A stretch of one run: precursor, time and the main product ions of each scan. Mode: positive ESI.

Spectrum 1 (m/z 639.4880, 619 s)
strong (>30%): 339.220 357.231
medium (5-30%): 165.091 319.224 321.209 322.215 340.223 346.271 358.233 375.242 376.247 639.485
weak (<5%): 117.091 160.975 265.250 277.034 278.037 337.180 340.157 341.213 342.218 343.219 347.151 347.271 355.224 358.279 359.239 363.246

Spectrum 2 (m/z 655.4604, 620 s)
strong (>30%): 337.183 355.193
medium (5-30%): 335.169 338.185 339.186 353.187 354.195 356.196 357.200 373.204 655.461
weak (<5%): 189.006 197.029 199.028 252.081 271.082 299.114 336.183 341.175 371.192 374.205

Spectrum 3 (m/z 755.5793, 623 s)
strong (>30%): 323.255
medium (5-30%): 321.239 324.258 346.272 455.312 456.318
weak (<5%): 325.260 337.178 347.272 355.194 416.330 455.409 457.216 457.317

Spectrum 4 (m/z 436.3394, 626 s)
strong (>30%): 436.339
medium (5-30%): 132.092 140.069 149.132 154.080 155.008 158.037 173.014 173.130 173.152 257.188 307.105 323.258 324.303 335.165 337.182 337.247 338.180 338.255 339.216 340.281 353.183 355.194 355.237 356.189 357.151 385.300 418.325

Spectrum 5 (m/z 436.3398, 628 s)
strong (>30%): 337.188 355.194 436.338
medium (5-30%): 107.087 140.067 147.120 149.057 159.119 186.100 199.004 210.027 210.152 213.092 224.159 227.175 237.197 251.082 266.097 280.083 289.214 321.250 323.251 335.166 338.184 339.223 339.347 363.243 434.314

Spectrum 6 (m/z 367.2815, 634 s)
strong (>30%): 367.280
medium (5-30%): 99.118 105.066 109.098 121.104 133.101 135.120 139.006 156.899 182.015 208.951 211.083 213.109 217.115 219.149 229.112 237.144 251.162 252.170 262.217 271.147 295.164 296.052 297.264 309.149 319.189 327.229 365.269

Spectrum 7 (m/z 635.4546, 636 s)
strong (>30%): 337.206 355.215 373.226 635.454
medium (5-30%): 321.241 335.124 335.248 337.106 338.206 353.176 356.221 357.219 374.230
weak (<5%): 158.978 275.035 299.256 315.160 321.168 332.200 335.155 335.209 336.209 336.256 339.160 339.194 355.287 373.281 633.417

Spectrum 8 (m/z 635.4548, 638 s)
strong (>30%): 337.206 355.215 373.227
medium (5-30%): 321.237 335.124 338.209 356.220 373.278 374.230 635.453
weak (<5%): 189.117 232.170 246.224 257.147 316.204 322.243 334.259 337.112 339.193 339.253 340.193 349.677 353.176 371.186 375.215 375.238 435.854 633.414

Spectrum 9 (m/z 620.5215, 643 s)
strong (>30%): 321.239
medium (5-30%): 322.245 323.271 393.971 475.995 477.991 540.007 558.018
weak (<5%): 248.979 289.943 329.966 331.953 351.960 352.948 353.959 355.219 413.981 415.972 455.989 457.986 478.078

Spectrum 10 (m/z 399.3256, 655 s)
strong (>30%): 101.058 107.086 109.100 119.086 121.101 133.101 135.117 147.118 149.133 159.117 161.132 163.111 163.150 175.148 201.163 215.179 399.320
medium (5-30%): 105.070 123.118 127.074 175.112 187.147 189.161 211.151 213.162 217.196 229.192 237.185

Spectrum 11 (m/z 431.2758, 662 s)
strong (>30%): 431.278
medium (5-30%): 110.071 120.087 128.066 147.079 147.116 152.057 154.091 171.121 177.165 183.060 190.165 191.107 195.879 199.147 202.016 231.114 237.127 247.079 253.193 264.136 318.183 319.197 331.184 355.212 366.204 377.172 389.202

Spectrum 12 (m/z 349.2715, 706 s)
strong (>30%): 349.270
medium (5-30%): 66.920 95.085 105.068 109.100 109.120 112.040 123.090 137.003 150.054 152.997 163.145 165.129 178.049 185.090 189.125 200.119 211.805 229.184 231.020 239.170 245.105 255.126 269.111 289.343 322.239 344.249 347.341

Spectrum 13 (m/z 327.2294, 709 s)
strong (>30%): 327.227
medium (5-30%): 93.073 95.087 105.071 106.075 121.100 133.099 140.070 147.115 151.108 161.127 167.179 175.142 179.181 189.172 195.084 195.165 196.088 205.190 231.099 239.102 241.061 245.228 272.202 295.130 297.244 322.895 325.235

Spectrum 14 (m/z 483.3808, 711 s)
strong (>30%): 483.379
medium (5-30%): 140.067 155.132 183.122 202.098 226.050 227.056 239.050 255.066 260.209 274.071 282.236 297.076 319.176 337.200 349.270 350.272 366.246 367.213 383.350 422.312 425.169 431.287 451.348 458.224 468.149 481.317 481.357

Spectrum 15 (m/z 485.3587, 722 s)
strong (>30%): 485.359
medium (5-30%): 133.087
weak (<5%): 148.086 148.998 162.118 171.095 193.123 194.097 218.109 223.131 245.030 248.217 272.927 288.143 301.132 302.140 331.853 338.260 350.301 357.951 373.244 390.768 401.214 415.668 429.729 443.234 482.313 483.373

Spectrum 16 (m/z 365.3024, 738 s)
strong (>30%): 365.303
medium (5-30%): 108.094 136.120 150.985 155.020 160.143 167.068 167.145 170.902 199.041 205.127 208.004 210.128 217.165 219.120 225.163 237.148 257.204 267.197 271.170 278.246 279.122 310.181 319.279 324.987 325.295 327.228 337.259

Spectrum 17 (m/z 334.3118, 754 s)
strong (>30%): 334.312
medium (5-30%): 81.022 107.083 109.101 109.123 112.073 123.082 135.116 137.134 145.100 150.095 152.104 154.125 157.985 158.975 166.122 172.083 205.162 206.120 214.869 218.069 222.188 233.226 241.278 261.223 290.092 301.217 309.889

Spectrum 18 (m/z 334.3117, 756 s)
strong (>30%): 332.295 334.312
medium (5-30%): 91.057 98.061 107.087 109.096 114.091 117.068 141.117 149.105 158.975 160.975 166.125 185.002 185.132 199.112 212.858 217.160 223.242 238.215 242.236 244.081 260.076 261.218 290.228 306.320 314.092 319.178

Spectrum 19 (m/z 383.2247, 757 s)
strong (>30%): 106.074 121.102 170.997 172.992 187.005 201.025 338.344 383.224
medium (5-30%): 93.077 105.071 125.094 125.131 130.999 135.121 139.116 149.010 154.991 155.016 163.145 169.028 183.050 186.982 191.001 195.119 200.995 205.015 363.304 381.304

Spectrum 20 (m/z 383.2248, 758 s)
strong (>30%): 111.115 186.981 338.343 383.225
medium (5-30%): 93.071 100.076 128.107 135.117 142.997 144.992 145.101 147.012 147.118 153.001 155.087 161.129 167.013 170.998 173.033 174.993 176.984 185.009 187.006 189.004 200.997 203.031 321.312 363.312

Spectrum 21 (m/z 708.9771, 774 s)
strong (>30%): 708.972
medium (5-30%): 117.092 133.084 149.137 155.104 180.874 210.122 213.146 226.863 255.193 258.164 313.280 320.260 323.205 339.296 343.291 350.831 378.227 396.329 402.203 419.255 432.349 435.208 470.664 512.352 607.122 623.333 685.197

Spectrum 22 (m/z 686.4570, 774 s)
strong (>30%): 686.457
medium (5-30%): 133.089 144.081 145.070 147.117 154.088 162.916 166.091 180.083 189.129 200.127 282.831 287.142 305.248 336.763 341.225 363.293 367.278 377.315 386.119 486.348 505.367 648.566 674.457 681.026
weak (<5%): 145.019 213.164 245.236

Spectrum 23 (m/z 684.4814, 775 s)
strong (>30%): 97.099 104.878 117.095 133.093 144.078 171.073 189.043 218.097 221.143 246.127 253.206 301.277 319.265 327.240 342.132 356.149 368.288 373.218 382.001 394.436 397.105 401.200 407.074 421.260 432.298 519.291 669.358 678.870

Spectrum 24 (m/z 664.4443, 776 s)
strong (>30%): 664.442
medium (5-30%): 108.090 133.088 133.114 134.093 141.165 166.090 177.112 188.104 221.136 289.157 293.112 313.217 321.247 328.246 336.268 375.237 375.272 378.320 380.286 385.174 385.231 464.248 524.514 551.306 611.155 619.548
weak (<5%): 144.083

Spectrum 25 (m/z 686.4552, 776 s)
strong (>30%): 686.458
medium (5-30%): 97.105 111.080 134.098 137.104 137.132 144.080 158.136 159.002 161.115 301.142 321.252 327.238 331.010 339.146 349.277 352.214 360.325 363.296 383.222 462.285 500.219 570.161 571.187 621.425 624.858 671.366 682.921

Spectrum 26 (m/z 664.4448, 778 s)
strong (>30%): 664.448
medium (5-30%): 133.084 144.080 177.111 220.133 275.145 279.830 287.187 291.233 303.154 319.230 321.242 335.121 343.233 347.811 362.316 402.268 408.961 443.307 462.396 492.461 519.183 524.523 525.509 551.344 577.074 620.419 662.456

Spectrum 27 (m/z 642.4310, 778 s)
strong (>30%): 642.432
medium (5-30%): 116.946 133.092 144.076 188.103 189.117 195.123 197.138 241.024 254.137 264.104 277.005 301.154 303.155 316.003 325.092 327.240 343.811 362.052 378.227 420.266 421.248 433.171 465.260 498.012 508.303 639.419 640.421

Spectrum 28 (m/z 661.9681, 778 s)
strong (>30%): 133.093 135.082 146.099 166.096 168.995 170.967 173.149 177.115 188.101 253.998 321.234 325.257 327.233 333.249 336.261 341.350 361.304 363.252 384.711 385.280 469.333 494.015 508.124 540.074 559.438 658.524 660.119 660.338

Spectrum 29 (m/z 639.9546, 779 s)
strong (>30%): 145.079 145.101 149.103 157.128 166.092 167.096 177.114 244.098 288.948 309.185 309.220 311.194 322.188 333.209 350.180 350.217 355.268 377.215 390.267 403.257 427.069 457.324 462.289 515.377 611.367 615.428 637.392 638.415

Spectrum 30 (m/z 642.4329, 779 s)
strong (>30%): 642.429
medium (5-30%): 116.086 122.063 133.087 140.067 144.092 177.121 188.999 207.185 301.147 307.150 310.830 325.210 327.233 338.129 363.312 379.241 385.259 387.347 407.315 415.284 418.218 438.049 443.298 450.792 521.182 601.425 616.262

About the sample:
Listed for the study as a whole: Homo sapiens, Rattus norvegicus
Instrument: maXis
Preparation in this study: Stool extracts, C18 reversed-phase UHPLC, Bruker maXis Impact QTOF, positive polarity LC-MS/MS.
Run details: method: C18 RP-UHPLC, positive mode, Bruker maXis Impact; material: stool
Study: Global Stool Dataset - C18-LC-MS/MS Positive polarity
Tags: Stool
MassIVE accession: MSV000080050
